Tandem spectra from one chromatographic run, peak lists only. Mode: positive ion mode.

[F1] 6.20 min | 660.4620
++++ [>70%]: [660.4622]
+ [<10%]: [245.0435, 309.1840, 329.1506, 442.0522, 498.3003, 519.0444, 527.3317, 567.0743, 572.8597, 585.8571, 614.2172, 654.7834, 658.1859]

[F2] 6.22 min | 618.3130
++++ [>70%]: [618.3156]
+++ [30-70%]: [89.0667, 591.0192]
++ [10-30%]: [157.1362, 243.1150, 279.1342, 341.3164, 352.1569, 476.3511, 485.3864, 491.1396, 512.7670, 548.6647, 600.2087]

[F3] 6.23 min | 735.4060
++++ [>70%]: [735.4037]
++ [10-30%]: [102.0651, 133.0851, 602.0170]
+ [<10%]: [199.1267, 309.1790, 401.2116, 431.1051, 457.2336, 527.2568, 561.0990, 691.2632, 718.3325, 726.9697]

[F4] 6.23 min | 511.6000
++++ [>70%]: [511.6057]
+++ [30-70%]: [54.9418, 133.0835, 145.0922, 180.0387, 188.1069, 216.9191, 254.1437, 281.1427, 310.2691, 353.2466, 467.7456, 494.1536]
++ [10-30%]: [401.0220]

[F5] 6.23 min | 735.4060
++++ [>70%]: [735.4134]
++ [10-30%]: [401.2339]
+ [<10%]: [133.0845, 431.0386, 522.2798, 545.3260, 552.3054, 612.8704, 613.3705, 628.2625, 673.5166, 675.3400, 686.2075, 718.4352]

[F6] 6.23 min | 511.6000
++++ [>70%]: [166.0938, 177.1124]
+++ [30-70%]: [89.0556, 121.1000, 126.1111, 133.0840, 144.0766, 221.1533, 326.9050, 341.2431, 377.2952, 405.2141, 494.2628, 496.9350]

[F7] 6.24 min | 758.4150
++++ [>70%]: [715.5349]
+++ [30-70%]: [519.5925, 659.1626, 694.4412, 718.3672]
++ [10-30%]: [302.9131, 328.1840, 366.2083, 465.5032, 683.1064, 692.3748, 712.0837, 736.2882, 749.3562]

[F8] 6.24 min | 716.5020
++++ [>70%]: [716.5067]
++ [10-30%]: [491.0427, 608.2997, 686.2676]
+ [<10%]: [113.0990, 213.0772, 343.0521, 413.0056, 449.2428, 471.1768, 500.3549, 681.9947, 685.4341, 697.8110]

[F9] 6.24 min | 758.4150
++++ [>70%]: [758.4258]
+ [<10%]: [222.9658, 298.2049, 324.0838, 431.1898, 502.6838, 612.6195, 619.6785, 631.0890, 682.1195, 717.0764, 742.1194, 744.0182, 744.1366]

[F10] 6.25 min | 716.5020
++++ [>70%]: [440.1247, 671.1058, 703.2332]
+++ [30-70%]: [233.1881, 266.9453, 373.1486, 380.1314, 383.0550, 438.2741, 484.1832, 547.8203, 629.1214, 635.8771, 688.7966]

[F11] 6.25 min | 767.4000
++++ [>70%]: [767.4020]
++ [10-30%]: [697.5364]
+ [<10%]: [252.1584, 293.1432, 363.1386, 421.2562, 569.2572, 627.7830, 634.3273, 642.2075, 644.2164, 648.5948, 656.3625, 738.4721]

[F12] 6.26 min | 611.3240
++++ [>70%]: [277.1142, 472.1320, 595.4339]
+++ [30-70%]: [158.0166, 359.0558, 398.2166, 427.9517, 437.2431, 455.0665, 478.0393, 480.1206, 510.7412, 562.3490, 586.3898]

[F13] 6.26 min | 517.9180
++++ [>70%]: [145.0204, 326.1851, 425.3220, 509.7837]
+++ [30-70%]: [99.9846, 139.1071, 193.0440, 196.1266, 233.1808, 270.0110, 388.9540, 441.3172, 464.9396, 501.2672]

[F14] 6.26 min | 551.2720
++++ [>70%]: [488.2014]
+++ [30-70%]: [89.0590, 264.1182, 326.2914, 468.9500, 468.9678, 508.7955, 529.2805]
++ [10-30%]: [100.0418, 321.9872, 344.2133, 407.2228, 425.0578, 529.7990]

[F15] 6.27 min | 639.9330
++++ [>70%]: [639.9412]
+ [<10%]: [127.0735, 193.0533, 239.0012, 309.0125, 315.1238, 323.1602, 327.2014, 343.1078, 391.0318, 477.3248, 532.2898, 559.0919, 594.3157]

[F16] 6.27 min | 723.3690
++++ [>70%]: [279.1037, 333.1773, 454.0911, 538.2629, 596.6727, 714.8573]
+++ [30-70%]: [345.0564, 358.1095, 377.1417, 474.0567, 555.0825, 597.9441, 601.1451, 635.3103]

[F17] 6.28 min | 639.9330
++++ [>70%]: [639.9421]
++ [10-30%]: [99.0490]
+ [<10%]: [159.0608, 189.0777, 305.1670, 411.1207, 514.1293, 517.6301, 577.0073, 590.6757, 593.3174, 593.4359, 605.3307, 612.3123]

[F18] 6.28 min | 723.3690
++++ [>70%]: [139.0511, 406.8807, 480.2151, 565.0301, 609.7798, 678.0567, 687.1314]
+++ [30-70%]: [144.0764, 457.1566, 557.3030, 622.0132, 638.4182, 709.4945, 718.1733]

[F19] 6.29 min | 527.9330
++++ [>70%]: [334.9610, 385.2819, 404.7484, 466.3387, 477.0919, 514.7845]
+++ [30-70%]: [174.0115, 334.1175, 359.7785, 370.0035, 423.7206, 447.1233, 482.1111, 495.2959]

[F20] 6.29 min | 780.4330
++++ [>70%]: [780.4408]
+ [<10%]: [143.0696, 326.1390, 425.1425, 522.2728, 527.2786, 547.7491, 643.2510, 667.6987, 674.1927, 685.9793, 710.6913, 723.4317, 741.2308]

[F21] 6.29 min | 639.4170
++++ [>70%]: [524.4655, 595.9871]
+++ [30-70%]: [180.8932, 213.1266, 213.1403, 261.1374, 318.7424, 354.2346, 476.2346, 516.3060, 557.1896, 598.2036, 599.1010, 624.2151]

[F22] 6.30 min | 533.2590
++++ [>70%]: [309.1819, 465.2729]
+++ [30-70%]: [289.0242, 402.1548, 415.2822, 461.2153, 466.1196]
++ [10-30%]: [112.0498, 114.0923, 207.1436, 307.2085, 310.1934, 331.7421, 435.0744]

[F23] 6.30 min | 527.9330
++++ [>70%]: [247.1097, 261.1052, 342.9525]
+++ [30-70%]: [89.0637, 207.0771, 213.0402, 261.0948, 298.1536, 349.0279, 366.1140, 379.2133, 399.2037, 454.2102, 487.0305]

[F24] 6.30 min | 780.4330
++++ [>70%]: [780.4400]
+ [<10%]: [143.1008, 213.1656, 228.9969, 232.9040, 521.3813, 531.0824, 600.2398, 625.2012, 647.4344, 659.1739, 667.0040, 711.3357, 737.0133]

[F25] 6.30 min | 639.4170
++++ [>70%]: [353.1430, 400.0786, 401.2390, 480.7169]
+++ [30-70%]: [79.0539, 98.0956, 133.0875, 140.0686, 144.0790, 211.0702, 265.1191, 359.1253, 409.1904, 625.8068]

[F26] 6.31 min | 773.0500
++++ [>70%]: [773.0527]
++ [10-30%]: [531.3381, 607.2807, 641.9127, 659.1701, 739.4486]
+ [<10%]: [275.1716, 443.1736, 451.0991, 511.2025, 527.9065, 576.1866, 617.0544, 755.4264]

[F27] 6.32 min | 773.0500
++++ [>70%]: [773.0596]
++ [10-30%]: [510.2737, 601.6301, 633.2123]
+ [<10%]: [369.1927, 387.2201, 438.1632, 519.1808, 534.9097, 619.2608, 635.3885, 657.0316, 727.4435, 728.2616]

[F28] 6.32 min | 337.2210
++++ [>70%]: [219.1577]
+++ [30-70%]: [301.2394]
++ [10-30%]: [251.0956, 251.1068, 301.2278, 302.2408, 319.2470]
+ [<10%]: [135.1004, 179.1249, 220.1613, 283.2306]

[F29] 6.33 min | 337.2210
++++ [>70%]: [219.1574, 301.2354]
++ [10-30%]: [251.0938, 283.2246, 319.2440]
+ [<10%]: [191.1689, 251.1063, 302.2391, 319.2617]

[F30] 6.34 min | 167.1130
++++ [>70%]: [84.9618]
++ [10-30%]: [79.0568, 127.0539]
+ [<10%]: [77.0405, 82.0493, 125.9831, 141.0762, 151.0525, 152.0550, 152.0632, 165.0724]

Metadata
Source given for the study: cover crops
Preparation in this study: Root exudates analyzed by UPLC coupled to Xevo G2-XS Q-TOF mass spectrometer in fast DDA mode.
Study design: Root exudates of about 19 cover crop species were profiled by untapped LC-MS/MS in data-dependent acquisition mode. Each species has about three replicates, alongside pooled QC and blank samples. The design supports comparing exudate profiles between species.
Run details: material: root exudate
Title: CoverCrop RootExudates LCMS/MS DDA
Tags: cover crops
Accession: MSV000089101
